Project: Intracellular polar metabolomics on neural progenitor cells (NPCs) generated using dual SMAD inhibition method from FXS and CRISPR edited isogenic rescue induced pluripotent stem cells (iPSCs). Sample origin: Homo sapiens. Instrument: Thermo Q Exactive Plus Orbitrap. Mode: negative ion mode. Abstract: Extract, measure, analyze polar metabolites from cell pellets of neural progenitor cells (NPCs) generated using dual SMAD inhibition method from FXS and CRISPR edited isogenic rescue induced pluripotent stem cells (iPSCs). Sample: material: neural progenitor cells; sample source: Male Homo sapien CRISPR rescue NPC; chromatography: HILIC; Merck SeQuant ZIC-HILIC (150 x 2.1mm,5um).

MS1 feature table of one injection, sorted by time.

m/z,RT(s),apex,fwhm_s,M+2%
174.051,526,3.1e5,17,-
115.022,526,2.3e5,17,-
138.019,526,1.1e5,87,-
329.060,526,9.8e4,8,-
78.973,526,6.1e4,6,-
95.960,527,4.1e5,7,-
174.113,527,3.0e5,6,-
301.065,527,1.5e5,11,-
167.034,527,8.3e4,21,-
174.057,528,2.2e5,9,-
160.061,528,2.1e5,18,-
280.036,528,1.8e5,10,-
132.019,528,1.7e5,13,-
228.064,528,1.7e5,11,-
94.992,528,1.7e5,7,-
239.105,528,1.4e5,3,-
165.066,528,1.3e5,4,-
230.104,528,1.2e5,6,-
238.072,528,9.8e4,4,-
282.111,528,9.1e4,4,-
220.083,528,8.1e4,6,-
231.088,528,7.9e4,4,-
221.067,528,7.4e4,7,-
229.072,528,7.0e4,4,-
239.068,528,6.4e4,6,-
152.034,528,6.1e4,6,-
168.042,530,4.8e5,17,-
152.011,530,3.6e5,16,-
245.062,530,1.7e5,12,-
213.077,530,9.1e4,4,-
130.929,530,6.9e4,13,-
290.034,530,3.2e5,10,4
122.984,531,6.1e5,16,-
89.042,531,3.2e5,11,-
179.034,531,7.9e4,7,-
158.126,531,7.7e4,14,-
186.040,533,1.9e5,13,-
287.050,533,2.1e5,9,-
194.012,534,2.1e5,10,-
118.050,534,9.3e4,43,-
153.055,534,7.5e4,9,-
337.078,534,6.7e4,11,-
300.049,534,1.5e5,17,-
154.011,535,1.8e5,14,-
103.998,535,1.1e5,44,-
132.013,535,1.0e5,10,-
305.996,535,1.0e5,10,-
138.066,535,1.0e5,7,-
117.054,535,9.1e4,29,-
217.083,535,8.0e4,10,-
138.055,535,7.6e4,16,-
111.055,535,6.6e4,9,-
93.033,537,5.7e5,52,-
171.005,537,3.0e5,13,-
94.991,537,2.2e5,6,-
334.126,537,1.5e5,11,-
133.039,537,1.5e5,6,-
213.089,537,1.1e5,6,-
120.995,537,1.1e5,11,-
190.073,537,1.0e5,6,-
133.059,537,9.6e4,6,-
164.046,537,9.6e4,6,-
123.019,537,8.4e4,6,-
180.033,537,8.4e4,9,-
212.093,537,8.3e4,6,-
183.067,537,7.9e4,6,-
174.066,537,7.5e4,6,-
114.026,537,7.2e4,13,-
203.093,537,6.7e4,6,-
204.088,537,6.4e4,6,-
191.093,537,6.3e4,7,-
90.970,538,3.9e5,77,-
195.050,538,2.5e5,21,-
383.973,538,1.7e5,10,8
165.018,538,1.5e5,46,-
173.082,538,1.3e5,6,-
132.037,538,1.2e5,62,-
150.030,538,9.7e4,7,-
152.045,538,9.5e4,6,-
152.034,538,7.3e4,13,-
161.082,538,7.0e4,7,-
134.071,538,6.5e4,6,-
192.087,540,5.9e5,34,-
74.992,540,1.6e5,87,-
226.996,540,8.6e4,11,-
185.154,540,6.9e4,11,-
427.026,540,7.7e4,17,-
308.099,541,2.7e5,7,-
190.017,541,1.5e5,13,-
157.013,541,1.4e5,19,-
100.984,541,1.2e5,41,-
124.006,541,1.1e5,39,-
154.061,541,8.1e4,33,-
237.124,541,5.6e5,39,-
159.067,543,6.3e5,30,-
105.045,543,6.1e5,7,-
133.051,543,6.0e5,52,-
186.078,543,5.7e5,7,-
147.066,543,4.8e5,7,-
175.062,543,4.8e5,7,-
172.062,543,4.8e5,7,-
93.008,543,4.5e5,47,-
189.077,543,4.4e5,6,-
144.056,543,3.7e5,7,-
160.051,543,3.7e5,7,-
187.062,543,3.4e5,7,-
198.078,543,3.3e5,32,-
149.046,543,3.2e5,32,-
146.035,543,3.0e5,7,-
225.089,543,2.2e5,7,-
214.073,543,2.2e5,9,-
158.046,543,2.1e5,7,-
156.056,543,2.1e5,6,-
169.097,543,2.1e5,42,-
201.077,543,2.0e5,7,-
169.051,543,2.0e5,4,-
273.038,543,1.9e5,9,-
94.991,543,1.9e5,6,-
226.073,543,1.7e5,3,-
212.056,543,1.6e5,10,-
428.027,543,1.6e5,11,-
94.983,543,1.6e5,7,-
211.073,543,1.5e5,10,-
199.062,543,1.4e5,6,-
155.035,543,1.4e5,6,-
203.057,543,1.2e5,6,-
140.071,543,1.2e5,40,-
217.072,543,1.1e5,6,-
247.093,543,9.8e4,7,-
110.043,543,9.0e4,14,-
267.100,543,8.6e4,4,-
222.078,543,7.8e4,4,-
215.067,543,6.9e4,7,-
215.056,543,6.6e4,6,-
256.084,543,6.2e4,4,-
259.022,543,2.5e5,10,-
411.090,543,6.9e4,17,-
210.931,544,5.5e5,21,-
162.066,544,3.8e5,6,-
177.077,544,2.8e5,6,-
286.912,544,2.4e5,23,-
116.927,544,1.6e5,36,-
243.099,544,1.5e5,13,-
185.082,544,1.5e5,11,-
119.060,544,1.5e5,32,-
209.934,544,1.3e5,21,-
132.867,544,9.8e4,29,-
138.030,544,8.1e4,11,-
187.097,544,6.3e4,6,-
429.058,544,3.5e5,11,-
103.039,545,3.4e5,19,-
210.028,545,2.9e5,11,-
251.003,545,2.5e5,9,-
139.006,545,2.2e5,19,-
487.100,545,1.9e5,10,-
118.021,545,1.6e5,20,-
260.023,545,1.5e5,10,-
328.981,545,1.5e5,9,-
135.011,545,1.2e5,19,-
248.080,545,7.8e4,26,-
136.990,545,7.4e4,14,-
250.948,545,7.2e4,46,-
136.039,545,7.0e4,21,-
261.038,545,6.9e4,7,-
337.000,545,6.7e4,10,-
323.029,546,1.6e5,10,-
250.007,546,8.0e4,7,-
135.028,547,4.6e5,17,-
110.974,547,1.5e5,39,-
377.086,547,8.2e4,7,-
288.006,547,6.8e4,10,-
139.003,547,6.3e4,7,-
485.134,547,6.2e4,13,-
339.200,547,2.3e5,17,5
280.104,547,1.3e5,10,-
234.913,547,1.0e5,11,-
684.052,547,7.9e4,9,-
174.946,548,5.8e5,10,-
112.050,548,5.5e5,19,-
228.957,548,3.1e5,8,-
203.067,548,2.6e5,14,-
420.934,548,1.3e5,8,-
342.956,548,1.2e5,8,-
252.924,548,9.2e4,9,-
336.899,548,8.4e4,20,-
188.985,548,7.3e4,7,-
338.989,548,7.1e4,6,-
326.942,548,6.3e4,7,-
258.038,549,1.7e5,7,-
390.982,549,9.8e4,14,-
325.945,549,8.9e4,9,-
609.083,549,8.3e4,11,-
372.971,549,7.0e4,10,-
617.059,549,6.9e4,10,-
209.030,550,6.2e5,19,-
628.057,550,3.7e5,11,5
165.039,550,3.5e5,30,-
194.905,550,2.9e5,36,-
402.923,550,2.5e5,8,9
122.975,550,2.5e5,29,-
